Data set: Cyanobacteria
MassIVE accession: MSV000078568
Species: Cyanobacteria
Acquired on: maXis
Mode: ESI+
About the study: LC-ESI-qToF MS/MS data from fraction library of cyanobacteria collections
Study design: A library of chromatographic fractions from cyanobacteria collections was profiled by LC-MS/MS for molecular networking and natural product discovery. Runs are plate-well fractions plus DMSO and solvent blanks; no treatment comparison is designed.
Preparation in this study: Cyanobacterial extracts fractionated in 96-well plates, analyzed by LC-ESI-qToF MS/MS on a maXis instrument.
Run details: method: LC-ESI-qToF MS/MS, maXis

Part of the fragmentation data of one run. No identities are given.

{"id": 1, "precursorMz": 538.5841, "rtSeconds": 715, "peaks": [[122.098,2],[226.952,4],[254.286,2],[265.962,5],[282.315,8],[283.321,2],[284.296,4],[286.309,5],[318.911,2],[401.939,2],[470.280,2],[492.558,2],[520.584,3],[521.585,4],[535.330,2],[536.317,2],[536.578,68],[538.592,100]]}

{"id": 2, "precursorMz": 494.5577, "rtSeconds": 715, "peaks": [[155.177,15],[158.965,23],[177.090,15],[226.953,100],[362.925,16],[365.132,16],[417.256,16],[428.304,15],[430.911,14],[455.311,31],[456.312,23],[463.274,15],[465.772,17],[491.289,23],[491.409,14],[491.798,15],[492.301,22],[492.769,15]]}

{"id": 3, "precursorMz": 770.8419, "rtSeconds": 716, "peaks": [[108.080,42],[158.964,20],[226.951,100],[265.963,9],[362.931,40],[430.915,31],[431.920,10],[432.917,6],[434.911,6],[442.326,7],[469.919,6],[489.422,7],[498.899,18],[500.918,8],[566.888,19],[634.874,21],[702.869,11],[703.883,7]]}

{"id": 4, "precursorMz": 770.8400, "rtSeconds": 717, "peaks": [[90.977,7],[108.080,71],[109.085,20],[158.965,17],[172.122,8],[197.975,10],[226.952,100],[294.938,8],[362.930,24],[430.909,49],[441.268,12],[469.928,11],[498.905,47],[500.095,8],[566.893,24],[634.875,21],[635.873,10],[770.839,11]]}

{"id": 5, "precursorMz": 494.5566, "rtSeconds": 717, "peaks": [[158.963,19],[219.929,18],[226.951,100],[227.085,19],[270.316,19],[281.135,20],[285.026,20],[305.177,21],[362.921,42],[407.187,19],[422.157,19],[430.247,20],[455.311,68],[456.323,20],[487.856,24],[491.287,20],[492.735,24],[492.793,19]]}

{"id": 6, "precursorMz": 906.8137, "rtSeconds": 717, "peaks": [[158.960,13],[226.048,10],[226.952,100],[265.967,14],[283.260,18],[292.976,10],[362.928,27],[388.232,11],[401.002,10],[430.911,20],[498.899,14],[585.513,11],[634.874,22],[635.873,17],[686.430,10],[702.867,25],[770.853,19],[903.572,21]]}

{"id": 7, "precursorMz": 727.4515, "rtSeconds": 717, "peaks": [[202.954,3],[226.953,10],[303.861,3],[320.872,4],[329.237,2],[388.774,3],[388.872,4],[404.949,3],[526.840,3],[597.600,3],[641.360,3],[661.465,3],[685.439,100],[686.440,55],[687.444,21],[688.445,4],[725.459,3],[725.753,3]]}

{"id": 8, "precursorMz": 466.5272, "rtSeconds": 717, "peaks": [[127.146,28],[129.985,36],[155.110,37],[158.963,27],[199.085,26],[226.952,79],[265.959,38],[294.016,33],[329.179,29],[397.242,31],[418.994,31],[457.745,34],[463.276,73],[463.377,31],[463.726,32],[463.773,54],[464.298,100],[464.774,38]]}

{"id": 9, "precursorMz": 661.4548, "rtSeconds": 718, "peaks": [[122.095,8],[148.055,4],[179.069,4],[225.075,13],[226.950,12],[234.162,5],[362.944,4],[377.186,8],[403.298,5],[437.208,15],[439.208,6],[489.305,6],[495.264,5],[549.341,7],[550.340,13],[658.375,6],[659.476,7],[661.464,100]]}

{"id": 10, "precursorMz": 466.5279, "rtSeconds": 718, "peaks": [[149.033,7],[158.966,9],[184.896,7],[197.977,7],[242.280,10],[265.958,35],[329.178,7],[337.169,7],[422.413,7],[427.285,7],[463.279,16],[463.381,9],[463.775,24],[464.180,7],[464.283,13],[464.331,7],[464.801,7],[466.534,100]]}

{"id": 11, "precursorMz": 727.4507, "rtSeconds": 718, "peaks": [[200.976,5],[226.948,15],[227.954,8],[253.970,5],[397.016,6],[398.060,5],[446.891,5],[452.339,5],[612.454,5],[661.462,14],[662.467,7],[685.433,100],[686.436,77],[686.599,6],[687.444,10],[704.431,6],[725.488,7],[727.458,64]]}

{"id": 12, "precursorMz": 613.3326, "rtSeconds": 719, "peaks": [[158.967,11],[165.013,12],[189.098,15],[228.962,13],[254.297,12],[268.306,12],[283.256,13],[284.914,12],[289.209,10],[311.937,11],[355.063,23],[364.257,12],[430.922,12],[609.673,18],[610.362,11],[610.667,14],[611.427,17],[613.338,100]]}

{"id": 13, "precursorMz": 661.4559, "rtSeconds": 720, "peaks": [[122.098,3],[135.006,2],[207.066,3],[225.078,2],[226.951,5],[377.193,2],[378.198,2],[419.210,2],[430.920,2],[437.211,8],[495.257,3],[524.819,2],[549.338,12],[551.335,2],[601.449,4],[658.370,3],[659.398,2],[661.460,100]]}

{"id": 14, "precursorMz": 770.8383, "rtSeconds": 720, "peaks": [[108.081,11],[129.982,7],[157.123,7],[158.963,16],[216.919,11],[226.950,100],[227.954,11],[242.916,7],[362.926,12],[430.911,41],[498.899,42],[499.899,7],[502.864,7],[504.030,7],[566.884,16],[567.912,9],[634.875,12],[635.861,10]]}

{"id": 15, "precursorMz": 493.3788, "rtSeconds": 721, "peaks": [[171.061,3],[226.950,8],[239.150,4],[242.292,4],[288.996,3],[307.192,3],[357.042,3],[381.261,5],[381.806,3],[423.162,3],[451.222,3],[455.310,9],[455.370,3],[463.280,3],[490.825,3],[491.203,5],[491.302,11],[493.386,100]]}

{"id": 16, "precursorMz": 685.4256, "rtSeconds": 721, "peaks": [[150.128,12],[155.070,7],[155.104,7],[199.132,8],[218.920,7],[225.076,9],[226.949,21],[265.958,8],[300.849,8],[301.215,7],[362.919,10],[437.229,8],[498.892,7],[577.109,7],[682.406,9],[683.167,7],[683.432,99],[685.434,100]]}

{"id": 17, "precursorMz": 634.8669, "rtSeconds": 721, "peaks": [[158.963,40],[226.951,100],[229.041,10],[243.953,10],[284.269,10],[362.923,57],[401.939,9],[430.910,66],[431.917,10],[434.027,11],[498.896,14],[499.911,11],[522.922,9],[569.308,12],[592.451,9],[596.523,10],[598.746,11],[632.049,12]]}

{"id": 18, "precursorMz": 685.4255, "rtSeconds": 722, "peaks": [[109.083,11],[134.997,11],[150.131,34],[158.969,12],[175.955,12],[225.074,10],[226.951,19],[259.121,10],[265.960,18],[297.270,11],[345.998,10],[357.174,11],[430.905,13],[430.947,9],[446.880,15],[453.754,10],[480.903,10],[683.434,100]]}

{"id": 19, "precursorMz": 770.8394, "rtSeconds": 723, "peaks": [[158.965,26],[226.950,100],[252.883,9],[294.937,10],[362.929,13],[364.075,7],[391.268,7],[430.913,40],[498.903,33],[499.902,7],[513.350,7],[531.839,7],[537.921,7],[566.887,23],[610.840,7],[634.881,18],[702.858,12],[766.534,8]]}

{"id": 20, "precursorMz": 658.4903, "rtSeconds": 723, "peaks": [[133.066,19],[161.060,32],[179.070,13],[189.056,14],[207.065,39],[225.076,100],[243.083,13],[377.192,40],[437.218,17],[489.318,68],[490.319,16],[546.374,14],[549.336,32],[550.337,19],[601.445,62],[602.442,20],[656.486,26],[658.498,32]]}

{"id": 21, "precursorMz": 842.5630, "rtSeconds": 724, "peaks": [[158.968,19],[226.950,62],[279.079,15],[294.937,12],[300.163,11],[346.165,28],[430.915,20],[537.899,17],[566.883,34],[634.877,15],[670.415,16],[702.867,11],[770.866,16],[782.551,13],[783.544,17],[839.474,11],[839.546,11],[842.574,100]]}

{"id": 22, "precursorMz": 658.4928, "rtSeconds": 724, "peaks": [[133.064,15],[161.060,18],[179.071,24],[189.054,17],[207.066,42],[225.076,100],[226.081,11],[377.191,16],[434.248,15],[489.317,65],[490.318,18],[544.355,9],[546.374,13],[549.337,28],[601.442,66],[602.445,21],[656.484,11],[658.501,65]]}

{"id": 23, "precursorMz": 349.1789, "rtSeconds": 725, "peaks": [[188.131,59],[259.173,92],[281.946,67],[283.194,59],[308.964,60],[327.938,73],[347.126,52],[347.166,100],[347.252,75]]}

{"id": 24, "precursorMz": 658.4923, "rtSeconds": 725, "peaks": [[122.097,15],[161.058,22],[179.072,21],[197.079,14],[207.062,35],[225.077,80],[226.952,13],[243.087,16],[355.212,15],[377.186,14],[489.316,63],[490.327,14],[546.376,34],[547.380,14],[549.332,21],[601.442,37],[656.483,13],[658.502,100]]}

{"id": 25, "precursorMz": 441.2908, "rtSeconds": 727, "peaks": [[129.990,22],[245.143,21],[260.990,20],[304.982,19],[358.176,17],[361.173,20],[371.170,16],[375.245,20],[398.229,22],[399.237,19],[400.201,20],[406.216,18],[422.202,23],[426.080,21],[438.244,100],[438.468,18],[439.238,37],[439.514,29]]}

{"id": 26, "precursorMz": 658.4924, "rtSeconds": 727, "peaks": [[122.097,31],[179.073,42],[207.066,100],[225.079,72],[226.956,26],[293.171,39],[377.197,36],[434.255,23],[437.240,29],[489.319,35],[490.316,24],[546.375,46],[547.376,29],[548.404,41],[549.341,56],[550.339,22],[601.446,42],[655.437,25]]}

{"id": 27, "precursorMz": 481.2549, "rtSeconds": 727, "peaks": [[188.099,31],[226.953,33],[259.084,37],[276.939,34],[278.120,38],[291.232,40],[307.002,32],[307.194,30],[311.938,32],[436.749,28],[437.160,34],[438.114,36],[441.258,31],[441.301,100],[442.293,33],[478.528,32],[479.248,50],[479.504,31]]}

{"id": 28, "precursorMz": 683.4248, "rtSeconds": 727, "peaks": [[141.133,53],[150.128,55],[156.992,47],[158.962,100],[164.917,47],[197.074,57],[227.130,61],[240.090,47],[243.948,48],[268.323,59],[317.127,50],[319.919,47],[401.241,59],[466.237,47],[598.337,47],[613.339,64],[655.904,47],[681.571,58]]}

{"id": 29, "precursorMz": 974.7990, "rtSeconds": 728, "peaks": [[158.964,44],[219.216,10],[226.953,100],[265.966,14],[268.960,10],[297.164,11],[345.222,10],[362.925,46],[363.947,10],[447.904,10],[499.895,10],[538.586,12],[565.211,10],[702.862,18],[770.839,13],[838.844,16],[839.589,11],[839.923,10]]}

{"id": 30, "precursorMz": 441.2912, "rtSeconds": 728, "peaks": [[135.002,6],[226.965,8],[275.103,6],[304.965,6],[315.158,10],[371.177,6],[379.203,7],[399.226,6],[419.221,6],[435.223,8],[438.247,14],[438.504,11],[439.220,6],[439.257,8],[439.464,6],[439.497,6],[439.777,7],[441.297,100]]}

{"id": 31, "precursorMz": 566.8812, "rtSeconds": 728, "peaks": [[137.117,11],[158.964,52],[226.951,73],[242.294,12],[265.961,16],[282.334,15],[283.317,11],[294.937,26],[362.927,100],[364.929,13],[430.914,55],[431.912,12],[496.816,12],[521.501,13],[563.621,17],[564.343,12],[564.855,12],[565.337,20]]}

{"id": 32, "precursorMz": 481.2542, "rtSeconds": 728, "peaks": [[158.965,10],[217.081,12],[252.881,11],[254.286,25],[274.975,14],[304.979,11],[383.264,17],[393.185,10],[412.379,10],[413.273,12],[439.297,11],[441.299,100],[442.307,22],[478.561,14],[478.794,10],[479.147,13],[479.205,12],[479.254,16]]}

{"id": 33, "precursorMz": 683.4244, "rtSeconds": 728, "peaks": [[134.999,7],[150.127,7],[158.966,12],[225.071,9],[226.950,18],[274.969,6],[294.938,9],[298.311,6],[362.937,6],[447.904,6],[494.250,6],[495.277,7],[524.841,6],[613.337,11],[663.586,6],[681.372,10],[681.480,7],[683.434,100]]}

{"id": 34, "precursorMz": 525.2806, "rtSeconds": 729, "peaks": [[108.082,23],[123.050,22],[130.010,21],[226.953,30],[235.141,21],[253.882,22],[254.282,22],[283.331,23],[284.297,29],[298.342,24],[315.183,21],[393.224,21],[455.310,36],[457.830,21],[522.568,70],[522.594,100],[523.324,24],[523.594,60]]}

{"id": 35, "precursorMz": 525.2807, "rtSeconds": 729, "peaks": [[129.047,6],[184.888,6],[185.046,6],[242.281,6],[270.322,6],[282.310,11],[318.876,6],[428.284,7],[458.949,7],[471.878,7],[501.293,6],[516.327,6],[522.561,53],[522.594,59],[523.279,10],[523.563,18],[523.597,41],[525.288,100]]}

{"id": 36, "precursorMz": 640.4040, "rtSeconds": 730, "peaks": [[178.919,56],[210.084,41],[218.912,43],[226.948,88],[228.211,41],[283.265,73],[295.202,41],[301.219,41],[311.295,48],[362.931,43],[430.907,43],[437.060,39],[472.912,47],[486.924,42],[536.578,39],[569.308,100],[570.312,39],[638.694,50]]}

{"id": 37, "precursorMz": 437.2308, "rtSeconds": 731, "peaks": [[163.151,5],[169.042,5],[184.889,5],[204.087,10],[226.947,5],[232.986,5],[242.926,5],[252.878,5],[254.917,7],[265.952,5],[300.974,5],[320.862,5],[353.126,5],[371.154,6],[406.219,5],[434.284,7],[435.285,15],[437.234,100]]}

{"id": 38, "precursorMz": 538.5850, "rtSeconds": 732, "peaks": [[122.095,2],[129.990,3],[226.956,3],[265.964,7],[268.296,3],[281.050,3],[282.314,14],[283.319,5],[284.297,4],[286.311,4],[299.059,3],[401.929,3],[519.188,2],[520.582,6],[535.322,2],[536.331,3],[536.576,14],[538.591,100]]}

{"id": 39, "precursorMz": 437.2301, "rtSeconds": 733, "peaks": [[165.021,56],[212.084,45],[232.885,50],[252.871,44],[320.856,40],[366.311,45],[367.241,48],[371.164,51],[375.267,50],[391.280,45],[397.132,48],[434.122,48],[434.287,100],[435.209,48],[435.280,48],[435.308,68],[435.363,43]]}

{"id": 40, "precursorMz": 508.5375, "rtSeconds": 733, "peaks": [[127.043,11],[256.263,10],[257.262,10],[284.299,20],[326.343,13],[417.336,12],[441.301,10],[442.302,18],[469.326,10],[492.534,10],[505.336,14],[505.825,19],[506.219,11],[506.269,10],[506.307,10],[506.336,10],[506.526,39],[508.544,100]]}

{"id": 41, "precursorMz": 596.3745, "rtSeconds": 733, "peaks": [[158.964,51],[190.901,34],[226.951,100],[243.174,36],[300.901,35],[302.069,32],[362.925,71],[493.533,37],[525.278,64],[532.845,32],[553.453,88],[554.449,63],[555.443,41],[556.445,33],[593.358,40],[593.896,32],[594.522,35],[594.652,73]]}

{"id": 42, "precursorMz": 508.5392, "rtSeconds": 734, "peaks": [[171.081,49],[198.238,48],[206.946,51],[226.974,53],[253.089,53],[256.289,72],[270.329,47],[303.186,47],[324.920,51],[340.375,70],[357.160,58],[422.835,48],[438.272,78],[439.280,68],[441.335,100],[447.136,55],[505.385,66],[506.565,72]]}

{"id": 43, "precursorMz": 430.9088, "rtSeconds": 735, "peaks": [[111.054,2],[133.099,2],[158.978,18],[216.933,2],[226.972,100],[227.979,4],[294.971,3],[297.132,3],[307.213,3],[311.319,3],[362.966,8],[374.307,2],[397.779,3],[415.295,4],[428.472,2],[429.210,4],[429.293,3],[429.356,11]]}

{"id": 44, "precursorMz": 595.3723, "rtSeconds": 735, "peaks": [[158.977,31],[173.094,30],[243.152,35],[268.333,51],[282.353,32],[296.364,50],[320.888,42],[336.988,31],[362.962,42],[460.907,31],[525.333,82],[526.333,100],[531.396,34],[553.496,98],[554.512,92],[555.500,95],[556.519,41],[592.655,37]]}

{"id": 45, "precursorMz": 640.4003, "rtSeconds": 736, "peaks": [[116.065,17],[122.108,30],[130.169,17],[158.979,33],[200.966,27],[221.175,17],[226.972,100],[255.267,19],[265.975,28],[271.168,17],[282.345,22],[311.326,17],[401.980,22],[447.936,17],[488.404,17],[569.370,35],[637.542,19],[638.527,25]]}

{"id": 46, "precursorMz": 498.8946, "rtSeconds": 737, "peaks": [[107.966,6],[153.141,6],[158.965,34],[173.079,7],[226.954,100],[240.278,7],[265.964,10],[289.106,6],[294.940,11],[298.033,5],[362.927,18],[430.915,7],[456.315,7],[495.572,25],[496.358,6],[496.566,8],[497.171,6],[497.311,7]]}

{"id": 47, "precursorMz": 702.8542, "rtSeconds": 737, "peaks": [[90.979,10],[150.127,10],[158.966,34],[226.952,100],[227.961,8],[274.956,8],[294.943,13],[314.297,8],[362.928,39],[430.913,47],[498.904,25],[563.837,8],[566.891,12],[604.308,8],[633.535,9],[699.402,10],[699.480,9],[699.955,8]]}

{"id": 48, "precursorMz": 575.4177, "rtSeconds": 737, "peaks": [[227.067,26],[237.145,25],[243.942,24],[254.291,25],[256.260,27],[285.163,27],[294.317,30],[301.212,24],[351.171,55],[352.186,25],[373.158,25],[463.306,100],[531.527,39],[538.595,27],[539.357,31],[540.856,30],[572.554,25],[573.431,39]]}

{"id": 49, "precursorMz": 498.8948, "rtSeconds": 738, "peaks": [[90.976,7],[128.041,8],[158.966,16],[226.953,100],[229.062,7],[296.961,8],[299.191,7],[325.061,7],[362.931,43],[430.907,14],[455.316,20],[458.941,11],[495.568,11],[496.248,7],[496.539,11],[496.572,12],[496.800,9],[497.326,7]]}

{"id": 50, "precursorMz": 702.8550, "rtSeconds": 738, "peaks": [[123.121,10],[158.964,34],[215.092,9],[226.884,10],[226.952,100],[265.956,8],[294.943,13],[362.928,37],[390.195,8],[430.916,86],[469.947,8],[498.904,23],[500.907,13],[566.890,12],[597.302,9],[634.454,8],[671.463,9],[672.965,9]]}

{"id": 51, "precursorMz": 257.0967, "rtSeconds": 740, "peaks": [[89.056,7],[104.994,6],[133.917,11],[173.081,7],[174.010,7],[189.178,10],[225.142,9],[255.201,6],[257.099,100]]}

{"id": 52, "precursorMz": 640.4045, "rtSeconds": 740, "peaks": [[136.116,29],[153.131,16],[158.961,17],[226.954,33],[265.959,21],[282.314,24],[300.965,23],[304.978,14],[362.928,21],[375.201,16],[406.957,14],[430.903,17],[437.076,15],[454.905,15],[575.431,85],[576.431,19],[638.674,31],[640.413,100]]}

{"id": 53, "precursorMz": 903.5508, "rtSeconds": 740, "peaks": [[226.952,100],[294.943,16],[305.100,11],[317.910,12],[362.932,28],[377.086,12],[430.908,14],[466.537,20],[467.560,18],[498.907,14],[507.393,10],[524.832,11],[566.900,15],[634.879,41],[702.868,20],[770.848,14],[866.341,11],[903.560,45]]}

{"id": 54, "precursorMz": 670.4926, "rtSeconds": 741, "peaks": [[158.966,6],[226.953,27],[265.968,5],[283.261,8],[284.270,4],[311.296,5],[362.925,15],[401.938,7],[446.252,14],[459.036,4],[558.376,18],[559.382,8],[560.373,6],[666.715,4],[667.400,8],[668.412,8],[668.614,7],[670.502,100]]}

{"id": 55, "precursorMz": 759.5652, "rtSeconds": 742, "peaks": [[226.952,5],[362.930,3],[423.192,2],[517.319,2],[534.347,2],[535.324,8],[536.323,2],[537.326,2],[647.448,24],[648.451,5],[649.459,3],[755.394,2],[755.443,3],[756.527,7],[757.030,11],[757.475,3],[757.538,5],[759.575,100]]}

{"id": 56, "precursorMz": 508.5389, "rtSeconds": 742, "peaks": [[158.962,3],[171.061,2],[206.893,2],[229.245,2],[256.263,6],[257.263,4],[265.956,2],[284.292,8],[285.298,3],[340.360,3],[437.237,2],[441.298,3],[449.786,2],[459.218,3],[464.505,2],[477.292,2],[506.529,2],[508.544,100]]}

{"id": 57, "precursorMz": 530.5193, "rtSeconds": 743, "peaks": [[137.956,4],[173.094,4],[185.045,4],[226.951,16],[256.957,5],[294.938,7],[297.276,6],[304.297,5],[308.299,6],[356.147,5],[430.915,6],[459.768,6],[461.280,5],[489.477,5],[493.802,7],[527.332,5],[528.547,17],[530.526,100]]}

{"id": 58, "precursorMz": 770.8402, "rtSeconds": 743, "peaks": [[129.985,8],[158.964,32],[159.965,8],[181.049,10],[216.933,9],[217.089,9],[226.951,100],[227.952,11],[265.967,18],[273.195,11],[362.926,19],[364.923,13],[429.886,9],[430.911,32],[448.917,8],[498.903,30],[566.887,17],[634.872,16]]}

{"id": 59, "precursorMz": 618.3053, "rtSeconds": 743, "peaks": [[107.966,11],[299.021,15],[315.056,93],[316.059,23],[317.053,52],[333.066,100],[334.068,29],[335.066,21],[521.222,89],[522.229,32],[523.222,44],[524.229,11],[562.247,10],[577.283,98],[578.288,35],[579.285,42],[580.297,15],[616.343,12]]}

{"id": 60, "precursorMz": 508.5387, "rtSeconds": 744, "peaks": [[213.004,1],[226.954,3],[256.264,6],[257.266,1],[262.880,1],[284.294,4],[285.295,2],[290.151,1],[298.307,2],[419.265,1],[437.235,3],[438.243,1],[441.296,2],[442.303,2],[505.517,2],[506.332,1],[506.526,1],[508.546,100]]}
